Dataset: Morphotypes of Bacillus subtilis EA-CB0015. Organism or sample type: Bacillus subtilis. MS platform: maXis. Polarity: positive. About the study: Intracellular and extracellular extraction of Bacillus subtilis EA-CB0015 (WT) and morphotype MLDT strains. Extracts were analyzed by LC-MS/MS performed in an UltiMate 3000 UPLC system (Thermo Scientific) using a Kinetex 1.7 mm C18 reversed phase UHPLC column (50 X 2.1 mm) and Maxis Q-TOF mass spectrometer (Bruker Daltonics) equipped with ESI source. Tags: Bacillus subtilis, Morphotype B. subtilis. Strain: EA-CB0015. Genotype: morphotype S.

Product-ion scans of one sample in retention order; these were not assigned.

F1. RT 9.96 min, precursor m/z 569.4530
<mzs>112.053 145.019 177.084 196.072 205.194 209.123 224.099 251.139 265.182 268.943 283.267 288.186 445.357 446.378 467.355 468.279 468.352 471.349 486.366 488.498 567.440 569.454</mzs>
<intensities>2 1 2 2 2 3 1 2 2 2 3 2 2 2 2 2 2 5 4 2 19 100</intensities>

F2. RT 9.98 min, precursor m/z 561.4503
<mzs>151.045 153.057 179.110 181.049 189.128 191.105 207.103 208.106 209.118 210.120 219.099 225.110 231.137 235.098 237.110 249.155 263.162 291.164 558.459 559.421 559.521 561.447</mzs>
<intensities>6 6 8 10 8 8 35 5 100 5 10 6 16 9 48 6 9 11 7 8 10 8</intensities>

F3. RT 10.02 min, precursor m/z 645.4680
<mzs>121.060 159.120 177.130 187.043 207.096 211.092 227.088 232.094 268.006 269.141 295.113 337.154 393.213 584.440 585.425 585.456 586.454 599.401 618.078 643.454 643.486 645.467</mzs>
<intensities>7 7 8 6 8 7 7 8 7 8 6 6 6 8 6 11 7 8 7 8 10 100</intensities>

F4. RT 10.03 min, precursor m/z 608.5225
<mzs>167.053 191.110 209.116 221.110 225.043 237.112 238.113 239.092 240.096 263.163 281.170 285.007 299.010 299.060 344.974 355.066 356.072 401.000 418.981 533.457 534.462 535.477</mzs>
<intensities>18 15 95 11 12 80 20 49 29 28 14 41 12 59 12 100 19 11 20 65 35 11</intensities>

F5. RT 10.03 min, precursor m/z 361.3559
<mzs>117.037 122.084 123.093 135.093 149.109 191.149 257.272 279.076 289.140 295.118 307.080 313.197 319.136 333.322 346.336 348.332 361.353</mzs>
<intensities>4 4 20 6 6 3 4 5 3 4 6 4 4 4 3 3 100</intensities>

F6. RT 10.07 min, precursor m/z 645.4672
<mzs>109.104 120.972 152.034 158.960 223.096 230.138 251.134 263.151 311.138 365.192 437.330 499.333 500.342 514.342 514.373 515.354 543.319 543.403 544.403 545.403 643.453 645.470</mzs>
<intensities>7 7 5 4 11 5 9 4 5 5 7 11 10 10 13 6 9 83 27 18 57 100</intensities>

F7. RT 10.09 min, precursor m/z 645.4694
<mzs>223.096 251.126 499.338 514.357 515.362 543.400 544.401 545.408 643.453 645.468</mzs>
<intensities>11 10 8 14 6 100 37 8 15 57</intensities>

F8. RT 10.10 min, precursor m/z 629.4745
<mzs>95.054 125.025 164.150 181.087 183.070 205.163 206.083 223.059 233.154 355.074 377.189 391.313 393.269 471.341 487.366 501.348 527.366 563.448 573.420 585.416 627.457 629.474</mzs>
<intensities>5 4 4 4 4 4 4 4 4 6 4 6 5 8 10 7 6 7 10 6 34 100</intensities>

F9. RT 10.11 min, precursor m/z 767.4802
<mzs>124.084 198.972 239.235 240.248 264.968 267.266 295.154 299.266 313.268 395.199 437.288 445.372 450.049 489.250 537.486 542.069 551.499 552.504 579.540 580.538 631.473 767.485</mzs>
<intensities>5 100 9 5 5 5 7 5 10 4 4 4 4 6 15 5 42 9 13 4 4 51</intensities>

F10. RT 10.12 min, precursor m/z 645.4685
<mzs>123.043 167.105 179.107 235.095 251.130 499.346 500.346 514.359 543.403 544.402 643.448 645.469</mzs>
<intensities>5 6 6 5 15 7 5 20 100 32 5 52</intensities>

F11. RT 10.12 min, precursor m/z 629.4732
<mzs>165.049 179.141 237.118 299.067 355.064 377.194 393.292 453.214 499.368 563.464 564.464 571.388 572.402 573.411 574.447 585.443 586.448 622.039 626.288 627.372 627.460 629.471</mzs>
<intensities>4 4 4 6 6 4 11 4 5 20 7 6 4 13 4 12 7 4 5 4 55 100</intensities>

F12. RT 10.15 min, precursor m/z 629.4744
<mzs>181.053 193.084 198.025 247.103 254.058 280.224 299.063 341.085 355.060 356.066 359.035 363.013 379.201 403.323 485.355 517.459 563.465 572.403 573.412 574.407 627.448 629.474</mzs>
<intensities>7 8 8 10 7 7 11 9 10 10 7 9 8 10 7 9 13 7 24 7 14 100</intensities>

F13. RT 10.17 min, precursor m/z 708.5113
<mzs>439.202 495.264 496.267 497.267 537.488 551.326 552.330 553.332 607.389 608.393 609.398 663.452 664.456 665.461</mzs>
<intensities>18 92 27 5 7 100 31 7 80 33 9 51 21 5</intensities>

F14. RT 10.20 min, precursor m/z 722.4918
<mzs>439.201 440.204 495.263 496.268 497.270 551.327 552.330 553.334 607.390 608.394 609.397 663.453 664.456 685.435 686.440</mzs>
<intensities>18 5 92 28 5 89 34 7 65 26 5 32 16 100 7</intensities>

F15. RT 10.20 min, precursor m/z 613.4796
<mzs>101.043 147.085 215.175 391.318 557.417 558.410 559.418 610.498 613.482</mzs>
<intensities>7 6 5 11 22 8 6 4 100</intensities>

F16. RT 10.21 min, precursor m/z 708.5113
<mzs>439.200 440.204 495.265 496.269 497.272 551.327 552.330 553.335 607.390 608.395 609.400 663.454 664.457 665.457</mzs>
<intensities>13 4 96 27 6 100 36 7 83 32 8 50 22 5</intensities>

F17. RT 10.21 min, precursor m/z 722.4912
<mzs>439.201 440.205 495.264 496.268 497.271 551.327 552.330 553.335 607.390 608.394 609.396 663.454 664.457 685.435 686.437</mzs>
<intensities>21 6 100 32 5 100 35 7 68 31 6 33 15 96 6</intensities>

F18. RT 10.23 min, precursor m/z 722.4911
<mzs>439.201 495.264 496.268 551.326 552.331 553.336 607.390 608.393 663.454 664.456 685.435 686.441</mzs>
<intensities>13 62 18 57 18 4 43 17 18 9 100 4</intensities>

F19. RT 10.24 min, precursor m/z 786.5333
<mzs>123.094 124.089 125.086 495.264 496.265 551.326 552.334 607.389 608.399 663.455</mzs>
<intensities>11 100 21 14 5 17 5 15 5 4</intensities>

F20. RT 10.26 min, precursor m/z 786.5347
<mzs>123.095 124.089 125.085 195.001 495.272 496.264 551.323 552.335 607.390 608.395 663.441</mzs>
<intensities>7 100 17 7 7 4 13 8 10 5 5</intensities>

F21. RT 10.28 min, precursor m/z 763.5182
<mzs>97.081 98.076 100.117 101.075 102.075 111.122 125.139 195.004 196.009 197.008 198.976 210.979 607.379 664.319 760.526</mzs>
<intensities>7 10 10 74 14 4 6 100 7 5 15 5 6 7 7</intensities>

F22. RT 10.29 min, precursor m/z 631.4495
<mzs>149.097 203.006 234.126 239.097 261.135 275.269 299.057 307.148 347.137 381.215 419.173 424.256 511.378 519.397 532.437 563.466 564.462 565.464 575.539 622.024 629.473 629.543</mzs>
<intensities>10 10 10 10 9 10 19 10 9 9 9 8 9 10 10 100 29 16 9 18 25 12</intensities>

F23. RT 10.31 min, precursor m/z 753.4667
<mzs>125.134 198.974 216.984 225.216 239.239 287.194 299.261 475.248 497.233 511.239 537.431 537.492 538.495 551.327 565.520 583.432 584.440 607.389 679.425 685.439 686.454 753.467</mzs>
<intensities>7 100 18 5 7 13 8 9 8 6 7 34 13 7 11 61 26 8 5 11 7 71</intensities>

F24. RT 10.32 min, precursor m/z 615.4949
<mzs>247.132 361.195 363.210 364.217 471.343 557.411 558.428 571.430 572.445 587.466 613.480 615.495</mzs>
<intensities>3 2 4 3 2 5 2 8 3 2 39 100</intensities>

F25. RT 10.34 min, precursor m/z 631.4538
<mzs>137.060 163.012 189.006 217.161 246.093 251.119 274.115 333.196 341.164 355.066 356.071 405.295 435.239 531.357 563.465 564.394 564.462 565.478 566.393 622.045 629.473 629.543</mzs>
<intensities>6 5 6 5 6 6 6 6 7 5 7 5 6 6 100 6 23 11 6 8 11 7</intensities>

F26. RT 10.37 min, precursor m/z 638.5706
<mzs>137.061 147.117 165.129 175.117 191.107 207.176 221.121 221.189 231.170 249.153 249.187 250.190 267.188 277.147 277.181 278.181 517.458 518.457 519.476 520.487 529.457 547.467</mzs>
<intensities>12 17 54 13 14 12 24 18 14 13 61 13 13 17 56 13 17 12 100 45 19 12</intensities>

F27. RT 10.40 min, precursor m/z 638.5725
<mzs>131.088 149.094 163.115 165.127 191.107 195.141 205.159 209.121 221.085 237.149 247.179 250.183 275.178 277.175 312.300 517.461 518.468 519.472 520.478 521.477 635.485 638.573</mzs>
<intensities>9 9 7 7 15 7 7 7 8 8 7 6 7 8 6 100 39 25 10 9 8 7</intensities>

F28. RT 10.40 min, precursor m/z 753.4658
<mzs>198.975 216.986 299.254 497.221 511.238 537.482 538.494 565.525 579.531 753.466</mzs>
<intensities>100 11 9 6 5 26 12 7 5 50</intensities>

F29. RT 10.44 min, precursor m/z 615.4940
<mzs>181.084 245.112 363.214 455.380 456.387 559.515 613.477 615.494</mzs>
<intensities>7 2 7 16 6 5 45 100</intensities>

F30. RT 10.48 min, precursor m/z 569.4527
<mzs>107.093 123.044 137.131 165.159 205.052 217.112 219.100 235.240 236.131 237.104 267.120 283.269 284.292 294.143 307.145 311.315 317.171 330.339 379.171 425.215 567.439 569.454</mzs>
<intensities>1 1 1 1 1 1 1 1 1 1 1 1 1 1 1 1 3 1 1 1 2 100</intensities>

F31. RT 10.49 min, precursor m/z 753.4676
<mzs>198.974 216.983 497.222 537.488 538.491 565.523 753.466</mzs>
<intensities>100 10 8 19 6 5 64</intensities>

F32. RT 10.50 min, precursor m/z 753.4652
<mzs>176.991 198.974 216.986 287.193 301.208 497.224 537.485 538.494 753.468</mzs>
<intensities>5 100 9 5 5 5 15 7 40</intensities>

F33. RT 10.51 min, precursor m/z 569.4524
<mzs>121.067 157.035 180.071 193.084 209.082 216.065 237.108 261.169 284.286 297.156 335.005 342.248 349.089 360.142 367.180 437.213 443.327 447.091 491.250 499.257 523.189 569.455</mzs>
<intensities>7 4 6 5 9 4 5 4 6 4 6 5 4 4 4 5 5 5 5 5 5 100</intensities>

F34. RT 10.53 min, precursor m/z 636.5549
<mzs>109.105 121.104 137.098 163.111 165.092 166.097 191.112 193.080 211.096 219.101 229.156 237.113 247.168 275.163 517.461 518.464 519.479 633.497</mzs>
<intensities>5 4 4 4 100 14 4 6 24 5 9 6 5 6 8 7 4 4</intensities>

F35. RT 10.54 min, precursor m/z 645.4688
<mzs>100.118 109.103 133.978 151.156 153.058 195.061 220.111 225.083 231.057 283.110 287.184 301.205 317.194 333.157 490.368 523.429 523.474 577.477 578.439 578.485 579.489 587.489</mzs>
<intensities>5 5 5 5 6 5 5 5 5 6 5 5 5 6 5 5 8 100 7 32 11 5</intensities>

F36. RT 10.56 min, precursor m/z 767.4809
<mzs>102.130 176.998 198.975 199.969 207.023 207.062 216.971 249.976 266.108 285.058 329.246 423.181 437.205 447.376 483.208 489.261 511.233 537.501 551.503 552.501 579.543 767.483</mzs>
<intensities>7 7 100 9 6 5 8 5 5 6 6 6 6 5 5 6 8 6 36 15 6 45</intensities>

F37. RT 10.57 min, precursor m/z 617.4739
<mzs>124.089 153.094 161.098 181.084 209.005 217.019 247.123 259.150 263.130 269.146 300.257 337.120 365.196 396.957 456.384 478.009 561.412 613.489 614.485 615.492 615.576 617.472</mzs>
<intensities>1 1 1 1 1 1 1 1 1 1 1 1 3 1 2 1 1 1 6 19 4 100</intensities>

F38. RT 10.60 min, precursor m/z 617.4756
<mzs>123.088 157.060 170.055 189.040 245.937 263.120 265.142 300.273 313.279 361.200 365.192 366.193 383.252 425.208 456.399 509.185 540.017 614.487 615.340 615.498 615.576 617.474</mzs>
<intensities>2 2 2 2 2 2 2 2 2 1 7 2 2 2 2 2 3 9 2 19 3 100</intensities>

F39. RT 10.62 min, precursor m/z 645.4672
<mzs>123.046 237.105 260.148 267.136 283.105 299.258 321.172 323.136 337.157 364.906 445.294 459.257 503.429 539.099 577.482 578.480 579.484 587.545 597.402 599.486 643.499 643.555</mzs>
<intensities>5 5 5 5 8 13 5 6 7 6 7 5 7 7 100 48 7 7 7 5 26 10</intensities>

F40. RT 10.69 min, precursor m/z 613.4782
<mzs>179.081 181.086 299.257 361.197 362.211 455.386 472.383 585.454 613.479</mzs>
<intensities>1 1 1 4 1 1 1 1 100</intensities>

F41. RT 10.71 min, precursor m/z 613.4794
<mzs>313.275 361.197 362.196 363.196 455.385 527.371 585.452 613.478</mzs>
<intensities>1 3 1 1 1 1 1 100</intensities>

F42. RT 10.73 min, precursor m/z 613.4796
<mzs>127.098 163.062 181.091 197.118 247.132 248.122 281.295 283.161 283.269 293.137 310.314 311.306 323.159 361.195 363.211 455.394 527.372 528.371 559.516 585.454 587.468 613.479</mzs>
<intensities>1 1 1 1 1 1 1 1 2 1 1 1 1 3 2 1 1 1 1 2 1 100</intensities>

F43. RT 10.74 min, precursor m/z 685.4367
<mzs>129.980 132.991 137.058 142.096 187.093 195.058 198.980 209.084 239.243 247.169 252.137 267.085 303.985 309.130 323.112 323.148 342.166 577.475 615.494 667.433 683.392 685.435</mzs>
<intensities>3 6 3 5 3 3 6 5 4 8 3 3 3 4 3 3 3 3 6 4 7 100</intensities>

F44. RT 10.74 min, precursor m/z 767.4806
<mzs>101.073 124.942 176.990 198.975 216.985 299.250 301.213 313.274 389.204 437.204 489.252 511.234 551.496 579.538 767.482</mzs>
<intensities>6 5 6 100 18 4 5 4 4 5 4 7 14 5 58</intensities>

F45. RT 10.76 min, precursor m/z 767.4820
<mzs>132.987 173.020 198.976 199.978 216.987 257.007 293.134 296.116 299.259 301.071 314.277 315.227 341.305 465.236 489.254 511.240 551.504 552.499 767.474</mzs>
<intensities>6 4 100 7 14 5 4 8 6 4 4 5 4 5 9 4 9 5 67</intensities>

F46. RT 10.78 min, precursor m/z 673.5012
<mzs>120.950 120.968 125.134 137.134 153.088 164.015 172.114 185.134 193.125 199.871 206.105 207.106 253.131 309.143 323.102 509.458 551.487 600.472 627.455 628.457 629.468 673.500</mzs>
<intensities>6 9 5 6 5 8 13 5 5 5 25 17 6 6 5 6 7 6 100 33 11 47</intensities>

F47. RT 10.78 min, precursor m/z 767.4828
<mzs>136.051 198.975 199.977 216.983 368.160 377.260 489.262 511.233 512.239 551.508 552.508 767.483</mzs>
<intensities>4 100 5 5 5 4 5 5 4 10 8 39</intensities>

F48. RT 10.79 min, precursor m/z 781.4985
<mzs>111.117 158.965 181.081 198.933 198.973 199.980 214.947 216.983 475.233 497.203 503.258 525.249 565.512 779.451 781.502</mzs>
<intensities>4 7 5 4 100 4 8 18 7 8 5 5 15 5 42</intensities>

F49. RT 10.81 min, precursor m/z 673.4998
<mzs>120.970 123.122 164.007 166.009 176.997 206.097 223.114 271.087 387.102 521.448 531.436 573.454 573.492 599.476 627.455 628.460 631.482 670.334 670.512 671.370 671.452 673.500</mzs>
<intensities>10 7 12 6 6 10 7 7 7 6 8 6 5 11 100 23 9 6 6 5 6 17</intensities>

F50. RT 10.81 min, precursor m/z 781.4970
<mzs>111.117 123.043 158.974 177.069 196.962 198.975 203.023 210.082 216.987 226.948 302.916 313.277 423.178 475.230 476.239 497.219 565.520 566.518 593.559 663.456 779.522 781.496</mzs>
<intensities>6 7 5 7 5 100 4 5 18 10 5 5 5 9 7 4 14 5 5 5 6 52</intensities>

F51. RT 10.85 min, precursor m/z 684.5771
<mzs>99.046 141.057 149.095 155.037 156.078 167.105 177.090 183.065 211.139 227.090 239.135 301.228 335.133 351.137 385.167 435.352 436.355 453.306 453.356 454.371 514.296 593.484</mzs>
<intensities>18 18 17 41 20 18 19 100 42 18 16 17 16 16 16 17 22 21 78 17 15 23</intensities>

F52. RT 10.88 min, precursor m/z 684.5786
<mzs>121.064 137.057 155.037 160.037 160.996 181.047 183.065 195.095 198.973 209.079 238.154 305.184 349.229 367.127 453.356 496.274 547.400 587.505 615.496 616.496 682.307 682.598</mzs>
<intensities>25 42 30 36 24 36 87 26 45 38 23 23 24 23 100 37 27 27 51 54 28 23</intensities>

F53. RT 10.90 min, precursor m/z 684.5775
<mzs>103.019 109.063 121.065 183.063 197.076 213.006 219.062 223.097 230.981 237.112 251.092 299.124 339.211 371.230 561.033 587.445 615.496 616.498 617.507 627.038 681.552 682.496</mzs>
<intensities>25 27 23 42 22 24 21 22 23 21 28 26 23 24 23 24 100 65 40 24 25 30</intensities>

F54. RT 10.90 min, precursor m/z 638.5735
<mzs>153.051 165.053 175.110 179.106 183.065 191.107 193.123 194.133 211.132 212.143 221.118 222.118 225.120 239.121 249.183 267.200 268.199 283.268 295.185 491.383 519.476 520.484</mzs>
<intensities>14 20 13 20 14 12 100 14 21 10 60 12 10 23 37 33 9 11 11 10 27 10</intensities>

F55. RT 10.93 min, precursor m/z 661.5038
<mzs>545.416 591.496 592.499 659.523 661.505</mzs>
<intensities>9 20 10 100 46</intensities>

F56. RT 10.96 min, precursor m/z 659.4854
<mzs>299.256 321.241 327.283 537.490 545.416 591.495 592.500 593.499 657.599</mzs>
<intensities>4 4 4 5 10 100 34 10 5</intensities>

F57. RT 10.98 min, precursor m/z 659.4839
<mzs>195.004 299.258 409.210 545.412 559.391 591.494 592.497 593.504 657.515</mzs>
<intensities>4 9 4 6 4 100 31 6 8</intensities>

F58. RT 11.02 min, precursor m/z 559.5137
<mzs>102.098 175.042 182.089 204.982 217.075 242.980 256.262 261.043 303.144 307.148 310.209 355.279 517.077 557.455 559.516</mzs>
<intensities>8 8 7 6 7 7 13 6 6 7 6 6 7 7 100</intensities>

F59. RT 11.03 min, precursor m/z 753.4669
<mzs>176.991 198.975 199.976 216.987 423.192 475.243 537.484 753.461</mzs>
<intensities>5 100 8 14 4 7 11 49</intensities>

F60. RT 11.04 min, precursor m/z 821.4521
<mzs>159.053 163.109 184.895 187.069 195.014 198.973 205.040 226.953 246.957 255.060 277.146 307.129 321.958 367.170 389.243 449.168 502.823 753.355 753.465 754.460 755.469 756.473</mzs>
<intensities>5 7 6 5 5 52 7 6 5 5 6 5 5 5 5 5 5 6 100 34 15 6</intensities>

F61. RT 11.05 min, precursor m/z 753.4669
<mzs>198.973 216.986 475.237 497.227 537.483 753.463</mzs>
<intensities>100 10 5 4 12 52</intensities>

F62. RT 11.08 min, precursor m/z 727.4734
<mzs>109.103 195.003 537.488 591.501 592.495 685.433 686.443</mzs>
<intensities>5 100 15 19 9 19 9</intensities>

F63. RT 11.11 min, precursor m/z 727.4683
<mzs>195.004 537.486 591.493 592.496 685.440 686.433</mzs>
<intensities>100 15 16 7 22 7</intensities>
